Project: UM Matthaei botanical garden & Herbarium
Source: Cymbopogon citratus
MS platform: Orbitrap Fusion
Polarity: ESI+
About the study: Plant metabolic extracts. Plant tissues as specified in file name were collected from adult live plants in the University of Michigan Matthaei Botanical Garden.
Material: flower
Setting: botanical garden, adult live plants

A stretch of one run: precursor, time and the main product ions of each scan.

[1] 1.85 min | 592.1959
peak_mz, relative abundance
250.0798, 999
365.1050, 942
134.0325, 479
426.3945, 36
94.9930, 33

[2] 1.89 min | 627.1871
peak_mz, relative abundance
174.0387, 999
325.0880, 128
334.8276, 102
334.7890, 49

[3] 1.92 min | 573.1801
peak_mz, relative abundance
174.0386, 999
290.0858, 713
306.0828, 599
329.0283, 87
413.0602, 53
395.0499, 50
152.0567, 36
347.0401, 31

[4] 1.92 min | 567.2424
peak_mz, relative abundance
152.0567, 999
282.1335, 833
300.1440, 472
121.0651, 47
284.0984, 40
334.8529, 36

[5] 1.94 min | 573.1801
peak_mz, relative abundance
174.0387, 999
290.0858, 924
306.0841, 547
334.8540, 98
334.8141, 94
190.0124, 53
334.9196, 39
457.2646, 39
234.8446, 38
272.0019, 38
120.8784, 37
96.8963, 35
89.0214, 33

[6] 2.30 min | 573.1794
peak_mz, relative abundance
174.0387, 999
290.0860, 668
306.0821, 566
334.8336, 107
241.0143, 34
413.0621, 33
329.0281, 32
136.0618, 32

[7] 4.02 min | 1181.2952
peak_mz, relative abundance
587.1367, 999
569.1262, 504
617.1482, 373
471.0931, 119
551.1172, 111
467.0945, 65
497.1058, 62
527.1127, 61
453.0784, 39
569.2110, 37
746.3019, 36
479.0916, 33

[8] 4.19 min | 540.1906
peak_mz, relative abundance
209.0808, 999
177.0547, 195
181.0859, 151
149.0601, 117
153.0909, 77
223.0432, 60
409.7658, 47
224.9769, 43
116.0556, 38
211.9838, 37

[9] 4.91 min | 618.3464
peak_mz, relative abundance
618.3464, 999
558.3251, 252
293.2113, 116
334.7443, 84
334.7801, 82
136.0618, 77
236.1649, 42
82.9256, 41
244.9067, 39
299.8644, 39
271.1383, 39
119.0238, 39
109.9711, 36
139.8321, 33
114.8457, 33

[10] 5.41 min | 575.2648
peak_mz, relative abundance
122.0271, 999
428.2108, 868
410.1992, 747
575.2621, 539
300.1270, 523
289.1793, 520
227.1285, 411
251.0697, 386
321.1521, 382
130.0504, 208
392.1896, 182
307.1902, 169
364.1932, 158
539.2420, 126
217.0810, 109
189.1115, 109
347.1656, 90
249.0528, 88
188.0379, 86
233.1839, 82
508.1617, 80
234.0426, 79
84.0453, 70
205.0914, 69
234.1231, 69
58.9958, 64
67.9823, 62

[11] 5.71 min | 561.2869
peak_mz, relative abundance
561.2800, 999
293.2112, 442
414.2309, 159
334.9015, 151
396.2213, 130
275.2014, 76
151.1119, 55
423.4209, 55
404.4626, 43
460.3633, 41
215.8150, 40
340.8333, 40
87.0283, 39
96.9615, 34
80.0184, 33

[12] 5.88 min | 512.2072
peak_mz, relative abundance
512.2050, 999
476.2285, 114
334.9293, 109
136.0616, 80
334.9671, 58
423.4436, 42
212.0896, 35
334.9889, 34
115.9048, 32
108.1063, 31

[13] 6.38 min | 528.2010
peak_mz, relative abundance
528.2012, 999
342.1560, 247
332.0839, 112
152.0570, 90
331.0826, 84
236.2009, 70
227.0829, 51
335.0050, 34
334.9606, 28
423.5051, 26
302.1239, 25
483.4689, 16
208.0842, 16
135.0807, 15
82.9359, 14
105.8567, 12
73.0625, 11

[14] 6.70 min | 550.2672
peak_mz, relative abundance
550.2656, 999
492.2238, 602
474.2128, 288
152.0567, 267
342.1545, 93
334.9876, 86
191.1066, 65
436.1971, 64
462.2124, 44
334.9465, 42
423.4952, 41
173.0960, 30
82.9353, 28
533.4646, 24
227.2115, 24
244.1722, 23
256.9624, 23
302.1281, 22

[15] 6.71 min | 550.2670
peak_mz, relative abundance
550.2652, 999
492.2234, 609
474.2134, 292
152.0568, 245
342.1566, 124
334.9818, 107
436.1997, 90
334.9396, 76
462.2144, 66
191.1068, 63
423.4939, 57
459.3379, 53
395.1707, 53
413.0496, 50
308.0382, 49
215.1237, 43
310.9648, 41
121.0220, 41
87.0415, 41
328.2468, 41
96.9730, 40
79.9540, 37

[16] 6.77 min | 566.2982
peak_mz, relative abundance
566.2969, 999
152.0566, 137
334.9349, 133
334.9773, 99
135.0805, 60
233.9975, 54
97.0482, 54
81.8691, 48
51.9423, 45
72.0523, 45
69.9932, 38
55.0475, 38

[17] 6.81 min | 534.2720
peak_mz, relative abundance
534.2709, 999
476.2292, 488
458.2182, 213
326.1619, 130
446.2191, 130
192.0880, 123
334.9890, 67
334.9485, 65
420.2023, 46
423.4922, 42
312.2895, 32
322.3272, 31
486.4858, 31
191.1065, 30
335.0233, 30
406.0303, 29
380.9052, 29
76.0345, 28
119.9653, 28
199.0064, 27
169.1261, 26
173.1675, 25
65.9274, 23
82.9409, 23

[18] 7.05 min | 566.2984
peak_mz, relative abundance
566.2967, 999
342.1555, 454
334.9808, 142
474.2171, 73
510.2331, 70
152.0565, 53
82.9312, 50
184.0238, 44
243.0362, 43
272.1464, 42
172.1028, 40
140.8319, 39

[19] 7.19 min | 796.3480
peak_mz, relative abundance
796.3488, 999
334.9942, 208
136.0616, 116
746.3428, 83
334.9536, 83
129.9147, 61
175.0913, 59
182.2230, 59
77.8956, 57
82.9268, 57
176.9936, 55
82.9319, 53
166.9566, 52
127.8514, 51

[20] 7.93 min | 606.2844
peak_mz, relative abundance
606.2833, 999
547.2703, 143
459.2176, 104
519.2382, 85
574.2570, 61
546.2609, 56
591.2596, 26
505.2629, 17
531.2371, 9
578.2903, 8
328.2928, 8
460.2258, 8
327.2897, 6
563.2657, 6
336.2620, 5

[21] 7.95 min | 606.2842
peak_mz, relative abundance
606.2833, 999
547.2701, 152
459.2175, 118
519.2380, 83
574.2570, 64
546.2606, 55
591.2615, 29
505.2610, 20
531.2378, 10
460.2263, 8
578.2941, 7
563.2670, 5

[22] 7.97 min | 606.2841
peak_mz, relative abundance
606.2834, 999
547.2702, 136
459.2177, 100
519.2383, 79
574.2568, 59
546.2613, 54
591.2601, 24
505.2614, 16
531.2390, 10
460.2249, 9
578.2926, 8
563.2650, 6

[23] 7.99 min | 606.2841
peak_mz, relative abundance
606.2833, 999
547.2700, 153
459.2174, 116
519.2380, 87
574.2568, 68
546.2610, 58
591.2592, 29
505.2619, 19
531.2381, 10
460.2232, 9
578.2921, 8
563.2710, 6
461.2311, 5

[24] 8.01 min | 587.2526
peak_mz, relative abundance
227.0833, 999
98.9846, 881
155.0468, 179
135.0805, 165
211.1096, 62
275.2009, 45
183.0573, 42

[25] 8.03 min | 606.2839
peak_mz, relative abundance
606.2834, 999
547.2702, 147
459.2177, 108
519.2381, 83
574.2570, 62
546.2610, 53
591.2605, 29
505.2618, 19
460.2242, 9
531.2383, 7
578.2922, 7
563.2684, 7

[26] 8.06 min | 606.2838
peak_mz, relative abundance
606.2831, 999
547.2700, 135
459.2175, 106
519.2383, 78
574.2571, 60
546.2607, 53
591.2603, 25
505.2601, 21
588.4667, 13
578.2896, 9
531.2366, 9
460.2256, 8
275.1996, 7
276.2035, 6
328.2917, 5
313.2726, 5

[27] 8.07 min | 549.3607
peak_mz, relative abundance
177.0883, 999
207.0988, 839
253.1406, 604
223.1301, 437
163.0726, 367
239.1249, 338
269.1357, 172
179.1038, 149
209.1146, 122
315.1765, 97
193.1195, 87
283.1516, 66
131.1065, 53
59.0499, 49
369.2246, 45
251.1251, 45
325.1998, 38
285.1671, 35
255.1563, 32

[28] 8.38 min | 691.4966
peak_mz, relative abundance
177.0883, 999
223.1301, 804
193.1196, 645
207.0989, 280
253.1405, 225
295.1875, 183
269.1721, 124
265.1778, 63
131.1068, 40
59.0500, 37
341.2295, 34
239.1633, 33
267.1571, 31
